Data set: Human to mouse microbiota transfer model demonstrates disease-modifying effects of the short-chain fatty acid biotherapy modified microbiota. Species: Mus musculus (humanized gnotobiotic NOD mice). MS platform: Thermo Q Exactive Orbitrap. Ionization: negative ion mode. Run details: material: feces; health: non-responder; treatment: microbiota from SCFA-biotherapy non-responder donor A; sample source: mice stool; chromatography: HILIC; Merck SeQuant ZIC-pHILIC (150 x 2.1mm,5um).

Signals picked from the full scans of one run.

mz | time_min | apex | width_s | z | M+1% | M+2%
408.283 | 7.66 | 2.0e7 | 9 | 1 | 17 | -
303.123 | 7.66 | 2.0e7 | 7 | - | - | -
290.136 | 7.66 | 1.8e7 | 12 | - | - | -
251.056 | 7.66 | 1.6e7 | 7 | 1 | 12 | -
452.278 | 7.66 | 1.3e7 | 7 | 1 | 23 | -
395.098 | 7.66 | 8.6e6 | 8 | 1 | 20 | -
121.041 | 7.66 | 8.6e6 | 5 | - | - | -
310.093 | 7.66 | 8.2e6 | 5 | - | - | -
125.024 | 7.66 | 6.6e6 | 6 | - | - | -
268.082 | 7.66 | 6.1e6 | 8 | - | - | -
517.316 | 7.66 | 6.0e6 | 8 | - | - | -
113.036 | 7.66 | 5.6e6 | 5 | - | - | -
380.134 | 7.66 | 4.4e6 | 5 | - | - | -
229.156 | 7.66 | 4.1e6 | 5 | - | - | -
424.246 | 7.66 | 4.1e6 | 4 | - | - | -
180.067 | 7.66 | 4.0e6 | 6 | - | - | -
334.093 | 7.66 | 3.7e6 | 8 | - | - | -
143.035 | 7.66 | 3.5e6 | 7 | - | - | -
377.087 | 7.66 | 3.4e6 | 10 | - | - | -
213.041 | 7.66 | 3.2e6 | 10 | - | - | -
280.119 | 7.66 | 3.1e6 | 6 | - | - | -
227.140 | 7.66 | 3.1e6 | 5 | - | - | -
281.114 | 7.66 | 3.0e6 | 6 | - | - | -
362.124 | 7.66 | 3.0e6 | 7 | - | - | -
342.265 | 7.66 | 3.0e6 | 8 | - | - | -
222.593 | 7.66 | 3.0e6 | 7 | - | - | -
322.093 | 7.66 | 3.0e6 | 8 | - | - | -
349.140 | 7.66 | 2.9e6 | 8 | - | - | -
366.119 | 7.66 | 2.9e6 | 8 | - | - | -
637.307 | 7.66 | 2.7e6 | 7 | - | - | -
329.233 | 7.66 | 2.7e6 | 7 | - | - | -
336.109 | 7.66 | 2.7e6 | 8 | - | - | -
264.088 | 7.67 | 4.7e7 | 7 | 1 | 15 | -
423.275 | 7.67 | 3.4e7 | 7 | 1 | 28 | -
101.061 | 7.67 | 3.2e7 | 7 | - | - | -
285.171 | 7.67 | 2.9e7 | 6 | 1 | 19 | -
125.036 | 7.67 | 2.9e7 | 5 | 1 | 6 | -
250.157 | 7.67 | 2.6e7 | 9 | 2 | 30 | -
158.082 | 7.67 | 2.1e7 | 5 | - | - | -
201.124 | 7.67 | 2.1e7 | 7 | 1 | 11 | 8
343.213 | 7.67 | 1.4e7 | 9 | 1 | 22 | -
379.249 | 7.67 | 1.3e7 | 7 | 1 | 22 | -
196.094 | 7.67 | 1.1e7 | 9 | 2 | 20 | -
113.024 | 7.67 | 9.7e6 | 5 | - | - | -
252.088 | 7.67 | 8.7e6 | 8 | - | - | -
257.649 | 7.67 | 8.5e6 | 4 | - | - | -
242.609 | 7.67 | 8.4e6 | 10 | - | - | -
241.083 | 7.67 | 7.8e6 | 5 | - | - | -
361.223 | 7.67 | 7.6e6 | 6 | 1 | 22 | -
135.045 | 7.67 | 7.6e6 | 6 | - | - | -
270.098 | 7.67 | 7.5e6 | 7 | - | - | -
253.072 | 7.67 | 7.5e6 | 8 | - | - | -
294.098 | 7.67 | 7.0e6 | 8 | - | - | -
458.276 | 7.67 | 7.0e6 | 5 | - | - | -
359.207 | 7.67 | 6.5e6 | 4 | - | - | -
325.093 | 7.67 | 6.5e6 | 8 | - | - | -
224.093 | 7.67 | 6.4e6 | 6 | - | - | -
231.135 | 7.67 | 6.3e6 | 8 | - | - | -
217.072 | 7.67 | 6.2e6 | 7 | - | - | -
307.070 | 7.67 | 6.2e6 | 6 | - | - | -
345.228 | 7.67 | 6.0e6 | 8 | - | - | -
254.103 | 7.67 | 5.9e6 | 7 | - | - | -
378.119 | 7.67 | 5.5e6 | 7 | - | - | -
347.137 | 7.67 | 5.2e6 | 6 | - | - | -
293.151 | 7.67 | 5.1e6 | 5 | - | - | -
324.109 | 7.67 | 5.1e6 | 9 | - | - | -
198.077 | 7.67 | 5.0e6 | 8 | - | - | -
295.129 | 7.67 | 4.9e6 | 9 | - | - | -
441.146 | 7.67 | 4.8e6 | 5 | - | - | -
238.108 | 7.67 | 4.8e6 | 8 | - | - | -
190.054 | 7.67 | 4.7e6 | 6 | - | - | -
204.091 | 7.67 | 4.6e6 | 10 | - | - | -
379.102 | 7.67 | 4.6e6 | 7 | - | - | -
466.292 | 7.67 | 4.6e6 | 6 | - | - | -
427.233 | 7.67 | 4.6e6 | 6 | - | - | -
421.260 | 7.67 | 4.5e6 | 7 | - | - | -
301.120 | 7.67 | 4.5e6 | 6 | - | - | -
331.121 | 7.67 | 4.4e6 | 11 | - | - | -
375.177 | 7.67 | 4.4e6 | 6 | - | - | -
240.088 | 7.67 | 4.3e6 | 8 | - | - | -
283.131 | 7.67 | 4.3e6 | 5 | - | - | -
250.072 | 7.67 | 4.1e6 | 7 | - | - | -
273.098 | 7.67 | 4.0e6 | 5 | - | - | -
312.108 | 7.67 | 4.0e6 | 6 | - | - | -
432.243 | 7.67 | 3.9e6 | 5 | - | - | -
383.208 | 7.67 | 3.9e6 | 5 | - | - | -
186.077 | 7.67 | 3.9e6 | 53 | - | - | -
222.077 | 7.67 | 3.7e6 | 7 | - | - | -
311.078 | 7.67 | 3.7e6 | 8 | - | - | -
313.092 | 7.67 | 3.7e6 | 9 | - | - | -
286.093 | 7.67 | 3.6e6 | 12 | - | - | -
396.129 | 7.67 | 3.6e6 | 7 | - | - | -
128.035 | 7.67 | 3.5e6 | 7 | - | - | -
653.338 | 7.67 | 3.5e6 | 5 | - | - | -
539.251 | 7.67 | 3.5e6 | 5 | - | - | -
337.093 | 7.67 | 3.5e6 | 7 | - | - | -
151.040 | 7.67 | 3.4e6 | 9 | - | - | -
381.228 | 7.67 | 3.4e6 | 8 | - | - | -
308.113 | 7.67 | 3.4e6 | 7 | - | - | -
367.103 | 7.67 | 3.3e6 | 9 | - | - | -
327.217 | 7.67 | 3.3e6 | 5 | - | - | -
140.072 | 7.67 | 3.3e6 | 5 | - | - | -
203.083 | 7.67 | 3.3e6 | 8 | - | - | -
296.114 | 7.67 | 3.2e6 | 6 | - | - | -
357.214 | 7.67 | 3.2e6 | 6 | - | - | -
272.161 | 7.67 | 3.2e6 | 5 | - | - | -
340.140 | 7.67 | 3.2e6 | 8 | - | - | -
266.104 | 7.67 | 3.2e6 | 6 | - | - | -
393.194 | 7.67 | 3.2e6 | 10 | - | - | -
248.057 | 7.67 | 3.2e6 | 9 | - | - | -
353.088 | 7.67 | 3.1e6 | 9 | - | - | -
236.092 | 7.67 | 3.0e6 | 5 | - | - | -
413.109 | 7.67 | 3.0e6 | 10 | - | - | -
394.114 | 7.67 | 3.0e6 | 7 | - | - | -
256.065 | 7.67 | 3.0e6 | 9 | - | - | -
215.618 | 7.67 | 2.9e6 | 6 | - | - | -
304.083 | 7.67 | 2.9e6 | 7 | - | - | -
306.098 | 7.67 | 2.9e6 | 7 | - | - | -
401.218 | 7.67 | 2.9e6 | 5 | - | - | -
167.035 | 7.67 | 2.8e6 | 8 | - | - | -
282.098 | 7.67 | 2.8e6 | 8 | - | - | -
139.040 | 7.67 | 2.8e6 | 7 | - | - | -
243.115 | 7.69 | 7.9e7 | 9 | 2 | 27 | -
287.186 | 7.69 | 3.8e7 | 6 | 1 | 17 | -
227.129 | 7.69 | 3.3e7 | 6 | 1 | 11 | -
271.083 | 7.69 | 3.2e7 | 10 | 1 | 15 | -
121.029 | 7.69 | 3.1e7 | 7 | 1 | 8 | -
117.056 | 7.69 | 1.7e7 | 7 | - | - | -
487.237 | 7.69 | 1.6e7 | 11 | 1 | 33 | 14
149.028 | 7.69 | 1.6e7 | 6 | - | - | -
287.077 | 7.69 | 1.6e7 | 8 | - | - | -
257.067 | 7.69 | 1.5e7 | 8 | - | - | -
258.155 | 7.69 | 1.4e7 | 8 | 2 | 38 | -
227.056 | 7.69 | 1.1e7 | 9 | - | - | -
199.061 | 7.69 | 9.1e6 | 8 | - | - | -
195.066 | 7.69 | 8.7e6 | 8 | - | - | -
273.135 | 7.69 | 8.3e6 | 5 | 2 | 33 | -
256.119 | 7.69 | 7.8e6 | 7 | - | - | -
323.077 | 7.69 | 7.7e6 | 10 | - | - | -
210.077 | 7.69 | 6.8e6 | 7 | - | - | -
241.072 | 7.69 | 6.7e6 | 10 | - | - | -
343.103 | 7.69 | 6.5e6 | 9 | - | - | -
231.051 | 7.69 | 5.7e6 | 9 | - | - | -
259.155 | 7.69 | 5.6e6 | 7 | - | - | -
161.082 | 7.69 | 5.6e6 | 7 | - | - | -
172.111 | 7.69 | 5.5e6 | 7 | - | - | -
325.141 | 7.69 | 5.4e6 | 6 | - | - | -
220.062 | 7.69 | 4.6e6 | 8 | - | - | -
169.051 | 7.69 | 4.5e6 | 9 | - | - | -
226.072 | 7.69 | 4.4e6 | 34 | - | - | -
225.077 | 7.69 | 3.8e6 | 7 | - | - | -
91.055 | 7.69 | 3.8e6 | 5 | - | - | -
355.103 | 7.69 | 3.7e6 | 9 | - | - | -
238.072 | 7.69 | 3.6e6 | 8 | - | - | -
223.108 | 7.69 | 3.6e6 | 5 | - | - | -
188.035 | 7.69 | 3.5e6 | 7 | - | - | -
210.126 | 7.69 | 3.4e6 | 8 | - | - | -
290.103 | 7.69 | 3.3e6 | 9 | - | - | -
235.082 | 7.69 | 3.3e6 | 9 | - | - | -
201.041 | 7.69 | 3.3e6 | 9 | - | - | -
289.166 | 7.69 | 3.3e6 | 11 | - | - | -
166.051 | 7.69 | 3.2e6 | 7 | - | - | -
547.277 | 7.69 | 3.1e6 | 7 | - | - | -
256.082 | 7.69 | 2.9e6 | 8 | - | - | -
260.114 | 7.69 | 2.8e6 | 7 | - | - | -
209.082 | 7.69 | 2.8e6 | 10 | - | - | -
87.045 | 7.70 | 4.3e7 | 9 | 1 | 5 | -
185.045 | 7.70 | 2.5e7 | 8 | 1 | 8 | -
215.056 | 7.70 | 1.3e7 | 9 | - | - | -
172.061 | 7.70 | 1.1e7 | 9 | - | - | -
273.062 | 7.70 | 9.3e6 | 8 | - | - | -
245.067 | 7.70 | 8.8e6 | 8 | - | - | -
187.061 | 7.70 | 7.8e6 | 8 | - | - | -
179.038 | 7.70 | 6.8e6 | 5 | - | - | -
189.040 | 7.70 | 5.6e6 | 8 | - | - | -
198.041 | 7.70 | 5.2e6 | 5 | - | - | -
211.061 | 7.70 | 5.0e6 | 10 | - | - | -
269.045 | 7.70 | 4.8e6 | 7 | - | - | -
213.077 | 7.70 | 4.1e6 | 9 | - | - | -
212.056 | 7.70 | 3.7e6 | 22 | - | - | -
175.061 | 7.70 | 3.6e6 | 8 | - | - | -
233.067 | 7.70 | 3.4e6 | 15 | - | - | -
186.023 | 7.70 | 3.3e6 | 8 | - | - | -
235.028 | 7.70 | 3.0e6 | 9 | - | - | -
246.078 | 7.70 | 2.8e6 | 11 | - | - | -
196.061 | 7.72 | 4.2e7 | 12 | 1 | 10 | -
184.061 | 7.72 | 1.1e7 | 10 | 1 | 8 | -
181.050 | 7.72 | 4.1e6 | 14 | - | - | -
114.056 | 7.73 | 3.7e6 | 13 | - | - | -
179.002 | 7.73 | 3.5e6 | 7 | - | - | -
171.030 | 7.73 | 3.4e6 | 12 | - | - | -
197.045 | 7.75 | 6.4e6 | 16 | - | - | -
220.073 | 7.75 | 3.7e6 | 11 | - | - | -
203.056 | 7.78 | 1.4e7 | 23 | 1 | 10 | -
193.050 | 7.78 | 8.9e6 | 13 | 1 | 11 | -
156.067 | 7.79 | 8.8e6 | 25 | - | - | -
205.072 | 7.84 | 4.6e6 | 17 | - | - | -
165.056 | 7.90 | 8.4e7 | 12 | 1 | 9 | 1
431.119 | 7.90 | 1.3e7 | 16 | 1 | 21 | 5
173.045 | 7.90 | 7.3e6 | 35 | - | - | -
